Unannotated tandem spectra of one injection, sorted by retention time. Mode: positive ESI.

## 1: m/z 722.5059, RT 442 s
133.0855, int 270
138.0587, int 116
139.0625, int 127
144.0717, int 121
147.0825, int 109
163.1160, int 111
177.1109, int 198
184.0727, int 999
185.0775, int 274
193.1099, int 118
194.1195, int 114
221.1546, int 134
222.9009, int 118
239.2407, int 111
247.2094, int 167
273.2362, int 132
291.2316, int 241
341.2052, int 114
367.1558, int 112
371.2292, int 112
395.2380, int 129
395.2696, int 129
577.5165, int 325
578.5182, int 223
579.5316, int 161
683.5154, int 120
705.4606, int 120
720.5883, int 120

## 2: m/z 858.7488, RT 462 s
89.0993, int 96
147.1180, int 96
164.9234, int 99
184.0711, int 332
204.0875, int 186
265.3329, int 126
277.2068, int 108
282.2703, int 105
291.1932, int 99
319.2263, int 105
321.2444, int 316
322.2507, int 123
347.3058, int 99
366.1470, int 96
391.3053, int 97
472.8950, int 133
478.2660, int 99
560.5004, int 999
561.5056, int 289
579.5300, int 139
580.5379, int 117
600.3589, int 132
603.5367, int 135
675.6325, int 177
676.6265, int 123
855.7018, int 121
856.1070, int 99
856.2815, int 105

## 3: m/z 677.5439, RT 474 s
68.0588, int 76
112.0814, int 78
140.0666, int 89
184.0745, int 107
187.0456, int 84
198.0530, int 102
239.0095, int 92
249.8300, int 92
264.2721, int 88
272.0059, int 84
304.2653, int 189
321.2379, int 139
321.2790, int 73
322.2439, int 120
324.0305, int 87
349.1014, int 76
349.2373, int 145
349.2744, int 155
350.2666, int 999
351.2731, int 150
377.2267, int 81
377.2639, int 77
378.3201, int 76
379.1905, int 80
389.2469, int 109
422.2373, int 76
516.2382, int 81
622.4621, int 84

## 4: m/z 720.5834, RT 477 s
95.0849, int 40
97.0997, int 41
123.1111, int 40
126.0554, int 45
135.1154, int 46
136.9563, int 41
184.0726, int 999
185.0719, int 171
238.9388, int 49
239.2346, int 106
240.9495, int 41
304.3162, int 44
314.3180, int 50
317.1968, int 48
349.1608, int 40
389.2508, int 43
392.3159, int 41
393.2271, int 50
393.2957, int 42
394.2672, int 46
405.3002, int 47
421.3060, int 50
424.0282, int 44
452.2346, int 45
577.5211, int 447
578.5184, int 111
579.5248, int 90
579.6515, int 42

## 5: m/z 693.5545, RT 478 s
98.0088, int 126
99.0427, int 135
123.1155, int 126
134.0846, int 130
225.1357, int 137
275.2018, int 147
275.2546, int 140
282.2782, int 158
283.2867, int 137
309.7148, int 133
326.3017, int 210
344.9762, int 200
392.3117, int 396
393.2664, int 226
393.3168, int 149
395.2111, int 142
395.2477, int 177
395.3261, int 140
399.2243, int 130
423.2917, int 135
550.5226, int 298
551.5093, int 345
552.5351, int 999
553.5350, int 359
561.1277, int 135
598.4810, int 154
603.9594, int 133
691.6240, int 128

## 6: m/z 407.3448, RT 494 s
58.0383, int 140
86.0943, int 149
95.0825, int 134
105.0724, int 187
125.0103, int 120
127.0791, int 116
137.0070, int 140
147.1151, int 118
149.1304, int 156
184.0728, int 999
185.0816, int 151
195.1146, int 129
200.9948, int 125
220.1755, int 138
221.1440, int 127
222.1946, int 116
239.9621, int 116
257.1841, int 131
264.2657, int 565
265.2734, int 180
272.1982, int 178
347.2527, int 127
355.8434, int 136
361.2484, int 127
361.3127, int 138
365.1754, int 165
382.3735, int 142
405.2938, int 329

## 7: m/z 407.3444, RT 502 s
90.9761, int 114
111.1153, int 84
124.9974, int 87
134.9975, int 86
138.1335, int 106
181.1202, int 101
184.0726, int 999
186.0842, int 86
194.1806, int 109
198.0500, int 87
204.1358, int 84
205.0058, int 101
207.1345, int 118
224.8493, int 86
259.2004, int 86
264.2686, int 531
264.3106, int 94
265.2710, int 94
338.2854, int 110
359.2613, int 95
359.2952, int 149
363.2510, int 127
367.2780, int 104
371.2621, int 98
374.2440, int 86
389.3298, int 98
405.2936, int 293
405.3627, int 91

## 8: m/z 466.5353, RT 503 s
85.0977, int 115
111.0775, int 130
116.0533, int 149
140.0698, int 320
142.9525, int 132
155.0360, int 181
159.0390, int 98
172.1410, int 128
178.9994, int 124
184.0762, int 121
193.1568, int 109
199.0245, int 130
203.1824, int 117
218.1219, int 111
238.1432, int 96
239.1190, int 158
260.7546, int 134
268.2319, int 119
281.0123, int 121
291.2506, int 111
306.1477, int 126
313.1097, int 124
331.2620, int 126
375.2633, int 102
391.3274, int 98
401.6539, int 113
419.2762, int 100
466.5363, int 999

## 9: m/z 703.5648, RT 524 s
86.0927, int 120
97.1016, int 72
108.8824, int 77
125.1285, int 82
133.1033, int 99
153.1287, int 77
175.0930, int 83
184.0735, int 999
185.0746, int 139
279.2658, int 149
299.3221, int 77
325.2693, int 84
339.2891, int 288
340.2967, int 129
347.2204, int 82
351.2599, int 73
377.2982, int 117
380.2823, int 86
391.2776, int 75
405.2996, int 83
421.3315, int 142
459.5169, int 76
561.5294, int 92
564.5362, int 497
565.5405, int 195
566.5589, int 98
605.5466, int 189
606.5467, int 86

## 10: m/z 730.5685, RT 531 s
86.0929, int 73
89.0553, int 85
111.1154, int 72
125.0003, int 119
133.0825, int 95
155.0112, int 64
174.1577, int 64
177.1137, int 120
184.0724, int 999
185.0766, int 160
200.1872, int 65
204.0872, int 73
225.1382, int 64
266.1783, int 77
307.3003, int 68
337.2683, int 218
338.2681, int 92
339.2917, int 259
340.2909, int 77
387.2855, int 76
401.2755, int 70
402.1241, int 70
415.2603, int 67
440.4749, int 64
534.4791, int 65
591.5341, int 94
633.5764, int 64
730.5600, int 130

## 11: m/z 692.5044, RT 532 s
95.0886, int 112
105.0665, int 101
149.1017, int 133
175.0929, int 97
184.0722, int 999
186.0786, int 98
237.1473, int 109
238.1248, int 98
239.2348, int 141
264.2650, int 104
303.2762, int 120
308.1943, int 101
330.2534, int 101
347.2462, int 103
369.2624, int 95
377.2703, int 171
399.2077, int 138
399.2553, int 101
426.4746, int 97
486.2276, int 104
549.4870, int 326
550.4981, int 207
551.5034, int 169
552.5273, int 249
553.5432, int 182
575.5134, int 98
657.9971, int 106
692.4968, int 603

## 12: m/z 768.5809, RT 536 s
44.9771, int 91
124.9973, int 66
139.0589, int 62
184.0721, int 999
184.2069, int 68
195.0012, int 91
195.1123, int 79
204.0840, int 138
264.2641, int 79
282.2877, int 77
325.1617, int 70
331.1752, int 67
341.3063, int 83
361.2720, int 72
364.1871, int 62
366.1384, int 67
401.3009, int 120
443.2788, int 70
449.3318, int 62
494.5713, int 63
570.5694, int 64
601.5084, int 101
625.5157, int 79
627.5397, int 108
628.5319, int 86
629.5427, int 92
631.5763, int 64
725.5343, int 129

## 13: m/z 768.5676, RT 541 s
104.1069, int 156
114.0915, int 82
120.9654, int 181
123.1439, int 69
149.1283, int 68
157.1071, int 66
157.9554, int 66
164.0082, int 94
167.0670, int 66
171.1149, int 86
178.1149, int 82
184.0739, int 999
185.0773, int 132
186.0730, int 118
204.0876, int 72
265.2711, int 67
268.0203, int 74
292.2453, int 70
339.2939, int 115
341.3274, int 66
447.3096, int 80
469.1411, int 70
477.3571, int 63
627.5395, int 98
628.5412, int 108
707.4976, int 66
710.5193, int 70
766.5535, int 68

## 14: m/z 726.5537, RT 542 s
47.0142, int 134
86.1056, int 130
146.9777, int 239
149.8379, int 121
184.0691, int 297
197.1081, int 121
203.1342, int 142
251.2704, int 128
293.2350, int 151
332.2611, int 140
337.2739, int 197
337.3058, int 209
338.2728, int 124
339.2884, int 457
347.2793, int 159
363.3073, int 128
364.2531, int 172
373.9705, int 147
445.3317, int 172
542.4912, int 999
543.4931, int 295
587.5327, int 193
666.4847, int 691
667.4893, int 677
667.5971, int 126
668.4839, int 260
681.4689, int 147
726.5621, int 375

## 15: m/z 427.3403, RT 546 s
79.0494, int 142
95.0877, int 139
101.0697, int 149
117.0685, int 142
125.0974, int 135
137.1330, int 211
149.1314, int 170
159.1118, int 185
167.0826, int 137
180.0809, int 149
209.1908, int 163
215.0737, int 139
215.1304, int 137
239.1259, int 195
255.2090, int 187
258.2826, int 163
301.1132, int 166
319.2779, int 137
322.2292, int 137
324.3253, int 509
325.3267, int 154
348.3387, int 180
351.3223, int 178
366.1739, int 161
406.3247, int 195
410.3737, int 137
425.3302, int 180
427.3401, int 999

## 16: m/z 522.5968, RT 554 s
85.0940, int 27
96.0875, int 27
124.0855, int 29
132.0983, int 22
145.1019, int 23
155.0137, int 27
184.0699, int 39
226.0728, int 22
227.1260, int 23
228.2388, int 25
247.1659, int 24
253.1963, int 24
264.2671, int 25
269.3040, int 23
270.3129, int 34
276.9683, int 24
284.2907, int 33
293.1908, int 25
299.2635, int 23
380.7784, int 25
388.2544, int 24
391.1897, int 28
497.9433, int 22
503.4989, int 23
504.5655, int 22
506.5467, int 22
520.5815, int 26
522.5978, int 999

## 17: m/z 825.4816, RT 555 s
75.9190, int 64
104.1049, int 60
148.0379, int 55
184.0727, int 999
185.0767, int 117
204.0873, int 62
205.0966, int 61
205.2020, int 59
247.2347, int 73
282.2774, int 54
286.0060, int 92
305.9796, int 341
306.9866, int 134
347.2979, int 60
361.2832, int 55
520.5139, int 56
522.5916, int 68
530.5114, int 57
647.6209, int 59
648.4963, int 56
666.4730, int 55
766.5722, int 61
768.5948, int 55
793.2397, int 66
822.6378, int 219
823.5430, int 59
823.5889, int 86
825.4892, int 151

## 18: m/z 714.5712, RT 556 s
81.0663, int 195
101.0667, int 87
109.0988, int 127
124.9994, int 102
133.1054, int 86
177.1050, int 84
184.0730, int 759
227.2367, int 89
259.0623, int 89
259.1391, int 86
265.2531, int 137
329.2316, int 100
339.2917, int 94
344.3109, int 102
349.2804, int 130
403.3255, int 117
406.3001, int 84
417.3325, int 198
419.3125, int 100
421.3257, int 96
510.6021, int 90
542.4864, int 97
553.4213, int 103
574.4594, int 86
575.5038, int 999
575.5938, int 130
576.5053, int 345
577.5200, int 835

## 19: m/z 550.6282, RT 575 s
94.8811, int 134
97.0719, int 155
124.0830, int 138
130.0566, int 150
140.0791, int 150
147.0742, int 131
149.0673, int 169
153.1037, int 143
166.0944, int 143
181.0661, int 157
184.0748, int 155
186.0159, int 157
214.1151, int 136
286.3114, int 148
293.1699, int 148
296.3232, int 145
298.3592, int 152
319.2664, int 176
321.2407, int 157
387.0013, int 131
505.2734, int 148
505.3596, int 129
508.5442, int 464
509.5432, int 143
532.3434, int 148
534.5576, int 131
547.3626, int 152
550.6260, int 999

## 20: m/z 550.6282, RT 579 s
83.1105, int 98
97.9535, int 104
111.0753, int 115
124.0899, int 98
139.1468, int 127
144.0741, int 125
169.0203, int 127
174.0842, int 138
205.1848, int 115
225.0517, int 106
253.1203, int 108
280.1332, int 104
294.2843, int 117
296.1594, int 110
308.3442, int 125
311.2306, int 100
311.3008, int 250
321.8828, int 133
343.2607, int 108
432.1912, int 108
492.5554, int 119
508.5441, int 384
509.5560, int 298
510.5541, int 108
534.5605, int 150
535.5576, int 100
548.4988, int 104
550.6346, int 999

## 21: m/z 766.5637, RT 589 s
84.8887, int 50
86.0926, int 52
105.0685, int 59
109.0960, int 78
132.1074, int 63
164.0069, int 117
176.9679, int 50
177.1584, int 52
179.1456, int 55
183.9695, int 61
184.0723, int 999
185.0735, int 154
186.0758, int 77
223.1739, int 55
225.1292, int 66
242.2064, int 54
403.3686, int 52
427.2300, int 54
454.4894, int 51
495.2322, int 49
602.5127, int 50
625.5196, int 185
626.5258, int 55
627.5303, int 113
659.3333, int 60
707.4951, int 78
762.5983, int 48
763.6110, int 58

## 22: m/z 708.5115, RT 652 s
86.0934, int 138
115.1450, int 106
174.9404, int 125
184.0728, int 982
185.0780, int 127
291.2348, int 170
333.2512, int 120
377.1989, int 129
378.1338, int 136
394.3730, int 112
439.1943, int 174
447.9785, int 108
495.2678, int 508
496.2624, int 129
510.5666, int 116
551.3267, int 965
552.3302, int 151
553.3403, int 140
565.5616, int 237
586.2206, int 108
607.3906, int 541
608.3992, int 243
609.4099, int 198
663.4536, int 999
664.4597, int 280
665.4610, int 185
666.5501, int 114
705.8070, int 157

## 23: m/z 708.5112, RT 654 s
86.0945, int 65
122.0632, int 67
140.1123, int 67
184.0713, int 492
185.0730, int 103
209.1245, int 75
223.1562, int 59
247.2156, int 62
439.2040, int 73
495.2646, int 362
496.2130, int 65
496.2674, int 335
501.0310, int 71
551.3286, int 742
552.3302, int 208
563.5006, int 74
565.5510, int 137
607.3896, int 999
607.4683, int 125
608.3936, int 452
609.3943, int 160
663.4540, int 921
663.5338, int 64
664.4556, int 501
665.4511, int 155
705.8140, int 62
706.6152, int 74
708.5063, int 61

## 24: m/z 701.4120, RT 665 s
79.0531, int 101
89.9458, int 104
97.0958, int 138
99.0764, int 98
109.0942, int 104
121.0982, int 143
123.0869, int 109
145.9968, int 107
158.9542, int 114
184.0729, int 362
247.2415, int 96
284.2914, int 98
337.2742, int 261
338.2761, int 197
339.2906, int 999
340.2895, int 123
341.3031, int 130
355.0818, int 114
364.2577, int 297
366.2658, int 117
404.2165, int 96
552.3243, int 98
563.5107, int 303
564.5112, int 104
663.4596, int 133
698.5576, int 133
699.6538, int 103
701.4079, int 531

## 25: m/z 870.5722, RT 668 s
148.0866, int 269
150.0695, int 100
165.1138, int 281
166.0997, int 144
166.1258, int 78
184.0724, int 105
186.1208, int 98
192.0758, int 78
204.1132, int 97
205.1078, int 74
205.1350, int 133
206.1371, int 147
207.0910, int 85
207.1247, int 999
208.1112, int 616
209.1067, int 95
209.1300, int 123
210.1206, int 73
212.1252, int 98
213.1159, int 144
233.1819, int 107
307.2116, int 80
352.3438, int 85
451.1530, int 81
525.4791, int 78
607.3954, int 117
707.3090, int 73
868.4765, int 80

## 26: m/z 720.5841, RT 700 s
104.1008, int 88
109.0939, int 82
110.0699, int 98
118.0836, int 84
125.0638, int 94
126.1376, int 103
133.0641, int 103
144.9055, int 90
164.8902, int 109
184.0730, int 999
193.1070, int 93
197.1973, int 82
225.1411, int 97
313.2691, int 141
339.3056, int 88
375.3478, int 98
454.2732, int 82
464.4125, int 94
482.3514, int 98
548.4288, int 90
577.5308, int 248
587.6312, int 91
605.5443, int 147
607.3947, int 101
673.5732, int 101
703.7009, int 85
717.5629, int 90
720.5780, int 104

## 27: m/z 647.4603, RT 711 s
125.0686, int 171
135.1131, int 149
147.0748, int 160
147.1210, int 179
156.9306, int 176
171.9927, int 146
214.1305, int 144
231.1193, int 165
235.2140, int 181
252.2669, int 160
258.1840, int 162
264.2672, int 999
265.2673, int 260
274.2595, int 162
282.2777, int 355
291.1211, int 311
305.2046, int 160
306.2577, int 149
309.3371, int 154
326.3139, int 168
350.2425, int 146
351.3483, int 152
403.2778, int 195
571.5157, int 179
590.4454, int 146
644.6213, int 241
645.5115, int 357
647.4545, int 853

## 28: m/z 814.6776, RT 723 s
97.0979, int 77
126.0332, int 108
165.1820, int 77
184.0724, int 999
186.0753, int 74
207.9946, int 64
248.2461, int 68
249.1772, int 68
252.2704, int 88
253.2661, int 66
264.2687, int 356
282.3043, int 74
332.2986, int 66
339.2886, int 66
604.6074, int 101
616.6022, int 203
617.6198, int 66
633.9268, int 83
634.6136, int 73
635.6028, int 102
639.6086, int 67
675.6246, int 70
726.5607, int 66
752.5158, int 66
756.5640, int 68
796.6636, int 204
797.6885, int 66
810.4948, int 68

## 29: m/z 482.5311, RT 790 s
87.0993, int 43
121.0992, int 35
132.1033, int 40
177.1062, int 34
199.0981, int 45
210.1556, int 42
226.2531, int 136
228.2298, int 72
230.2426, int 63
254.2827, int 196
255.2842, int 63
256.2657, int 99
256.3064, int 39
257.2703, int 40
258.2785, int 77
270.3205, int 45
279.2998, int 36
282.3178, int 48
283.3172, int 34
286.3106, int 49
339.2925, int 71
394.4532, int 39
395.0693, int 37
450.2885, int 39
464.5232, int 106
465.5259, int 53
480.5170, int 719
482.5321, int 999

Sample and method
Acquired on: maXis
Sample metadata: run type: blank
Data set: WinCF pH Experiments
Repository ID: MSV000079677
